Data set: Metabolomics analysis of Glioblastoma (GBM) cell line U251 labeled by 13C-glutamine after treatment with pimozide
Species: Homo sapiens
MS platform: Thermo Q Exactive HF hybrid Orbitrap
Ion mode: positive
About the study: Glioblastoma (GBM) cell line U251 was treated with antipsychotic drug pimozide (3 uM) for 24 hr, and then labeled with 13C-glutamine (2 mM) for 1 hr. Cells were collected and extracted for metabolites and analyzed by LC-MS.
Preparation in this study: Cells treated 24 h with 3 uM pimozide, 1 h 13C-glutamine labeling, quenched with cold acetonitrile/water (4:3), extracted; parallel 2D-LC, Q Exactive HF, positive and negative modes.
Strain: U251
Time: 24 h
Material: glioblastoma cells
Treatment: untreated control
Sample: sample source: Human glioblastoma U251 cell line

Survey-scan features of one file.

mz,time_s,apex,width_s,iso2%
326.886,410,1.1e6,1,-
302.904,410,1.1e6,1,-
506.865,410,9.7e5,1,-
520.882,410,9.2e5,1,-
424.863,410,9.1e5,1,-
220.901,410,8.1e5,1,-
300.945,410,7.5e5,1,-
127.123,410,6.7e5,1,-
452.895,410,6.6e5,1,-
206.886,410,6.2e5,1,-
588.867,410,6.0e5,1,-
384.907,410,5.8e5,1,-
394.873,410,5.5e5,1,-
492.850,410,5.4e5,1,-
290.886,410,5.3e5,1,-
574.852,410,5.1e5,1,-
192.909,410,5.0e5,1,-
220.941,410,5.0e5,1,-
325.132,410,4.9e5,2,-
276.871,410,4.6e5,1,-
534.898,410,4.4e5,1,-
342.860,410,4.2e5,1,-
602.884,410,3.8e5,1,-
234.916,410,3.4e5,1,-
358.874,410,3.3e5,1,-
656.851,410,3.1e5,1,-
454.852,410,3.1e5,1,-
522.839,410,3.0e5,1,-
642.838,410,2.8e5,1,-
508.824,410,2.6e5,1,-
508.864,410,2.6e5,1,-
440.837,410,2.6e5,1,-
410.847,410,2.6e5,1,-
724.841,410,2.4e5,1,-
738.856,410,2.3e5,1,-
522.881,410,2.1e5,1,-
426.861,410,2.0e5,1,-
684.881,410,1.9e5,0,-
478.875,410,1.7e5,1,-
84.081,410,1.7e5,1,-
520.923,410,1.7e5,1,-
560.878,410,1.6e5,1,-
804.884,410,1.6e5,1,-
476.876,411,1.1e6,1,-
586.910,411,1.1e6,1,-
558.878,411,9.4e5,1,-
450.936,411,8.9e5,1,-
640.879,411,7.9e5,1,-
654.895,411,7.4e5,1,-
108.948,411,6.4e5,1,-
708.866,411,4.8e5,1,-
626.863,411,4.7e5,1,-
544.863,411,4.4e5,1,-
382.949,411,4.3e5,1,-
668.911,411,4.3e5,1,-
176.936,411,4.0e5,1,-
446.886,411,3.7e5,1,-
462.860,411,3.3e5,1,-
140.081,411,2.9e5,1,-
670.870,411,2.9e5,1,-
163.097,411,2.9e5,1,-
694.850,411,2.9e5,1,-
560.836,411,2.6e5,1,-
612.847,411,2.2e5,1,-
776.849,411,1.6e5,1,-
624.906,411,1.2e6,1,-
638.922,411,1.1e6,1,-
366.974,411,1.1e6,1,-
378.899,411,8.9e5,1,-
516.965,411,8.6e5,1,-
652.939,411,8.2e5,1,-
610.890,411,7.9e5,1,-
584.951,411,7.9e5,1,-
528.890,411,6.9e5,1,-
692.892,411,5.9e5,1,-
774.893,411,4.4e5,1,-
722.881,411,4.4e5,1,-
532.940,411,4.2e5,1,-
448.977,411,3.8e5,1,-
600.925,411,3.6e5,1,-
678.875,411,3.3e5,1,-
760.878,411,3.0e5,1,-
139.098,411,2.4e5,1,-
598.967,411,2.4e5,1,-
596.876,411,1.8e5,1,-
156.076,411,1.1e6,3,-
706.908,411,7.4e5,1,-
720.924,411,5.2e5,1,-
270.001,411,3.1e5,1,-
744.906,411,3.0e5,1,-
159.967,411,2.9e5,1,-
788.909,411,2.8e5,1,-
580.902,411,2.6e5,1,-
842.879,411,2.6e5,1,-
666.954,411,2.3e5,1,-
582.992,411,3.6e5,1,-
772.935,411,3.2e5,1,-
662.904,411,2.8e5,1,-
718.964,411,2.5e5,1,-
191.125,411,2.8e5,1,-
244.953,411,1.9e5,1,-
132.348,412,1.7e5,2,-
204.226,412,7.2e5,10,-
260.002,412,2.0e5,1,-
345.130,412,4.1e5,2,-
114.066,412,3.8e5,4,-
343.114,412,1.7e5,1,-
301.104,412,1.6e5,2,-
192.014,412,1.1e6,2,-
129.138,412,1.1e6,7,-
228.099,412,9.7e5,3,-
287.088,412,4.6e5,2,-
112.112,412,4.4e5,5,-
361.125,412,2.6e5,2,-
152.022,412,2.6e5,2,-
263.146,412,1.9e5,2,-
250.081,412,8.9e5,5,-
326.030,412,4.1e5,3,-
299.088,412,2.3e5,1,-
178.992,412,2.3e5,3,-
123.080,412,2.2e5,2,-
283.094,412,1.5e5,2,-
90.055,412,1.1e6,1,-
133.074,412,1.1e6,3,-
258.043,412,4.7e5,3,-
224.128,412,2.2e5,4,-
155.055,412,1.8e5,2,-
394.017,412,1.7e5,2,-
357.129,413,1.7e5,2,-
307.110,413,1.5e5,1,-
244.027,413,7.2e5,3,-
312.015,413,4.4e5,3,-
155.062,413,5.8e5,3,-
340.046,413,1.9e5,1,-
116.070,413,1.7e5,2,-
285.128,413,1.6e5,2,-
153.063,413,2.0e5,2,-
551.969,414,2.0e5,3,-
185.960,414,3.9e5,2,-
318.068,414,2.5e5,3,-
373.947,414,2.2e5,2,-
332.084,414,1.7e5,1,-
166.053,414,4.8e5,4,-
135.022,414,2.7e5,2,-
387.963,414,5.4e5,3,-
269.135,414,1.5e5,3,-
237.973,414,8.6e5,3,-
188.035,414,6.5e5,3,-
433.999,414,4.3e5,3,-
171.981,414,2.3e5,2,-
319.975,415,1.2e6,3,-
251.988,415,1.1e6,3,-
305.960,415,8.4e5,2,-
210.017,415,5.2e5,3,-
366.011,415,4.6e5,3,-
401.978,415,4.6e5,3,-
333.991,415,4.3e5,2,-
469.966,415,3.7e5,3,-
149.992,415,3.5e5,2,-
516.002,415,2.7e5,3,-
455.950,415,2.5e5,2,-
537.953,415,2.2e5,2,-
483.981,415,1.9e5,1,-
267.120,415,1.7e5,3,-
202.006,415,3.7e5,3,-
219.063,415,1.7e5,1,-
216.022,415,6.2e5,3,-
448.014,415,3.1e5,3,-
298.024,415,7.7e5,3,-
351.997,415,4.7e5,3,-
380.027,415,2.0e5,2,-
517.981,415,3.7e5,3,-
391.121,415,2.9e5,2,-
329.993,415,2.7e5,2,-
275.059,415,2.2e5,1,-
387.071,415,2.0e5,1,-
329.038,415,1.7e5,3,-
180.003,415,9.3e5,3,-
531.997,415,6.7e5,3,-
367.990,415,4.6e5,3,-
142.047,415,3.5e5,2,-
373.056,415,2.7e5,1,-
583.990,415,2.0e5,4,-
247.035,415,1.9e5,1,-
74.060,416,6.5e5,4,-
546.013,416,5.5e5,3,-
410.038,416,4.2e5,2,-
599.984,416,3.3e5,1,-
305.069,416,2.9e5,1,-
464.009,416,9.9e5,3,-
421.131,416,6.7e5,3,-
315.977,416,2.7e5,2,-
628.013,416,2.3e5,2,-
695.998,416,2.0e5,1,-
492.041,416,2.1e5,2,-
613.997,416,3.1e5,2,-
667.969,416,2.0e5,1,-
102.055,416,8.2e5,3,-
478.025,416,6.9e5,3,-
449.994,416,6.6e5,3,-
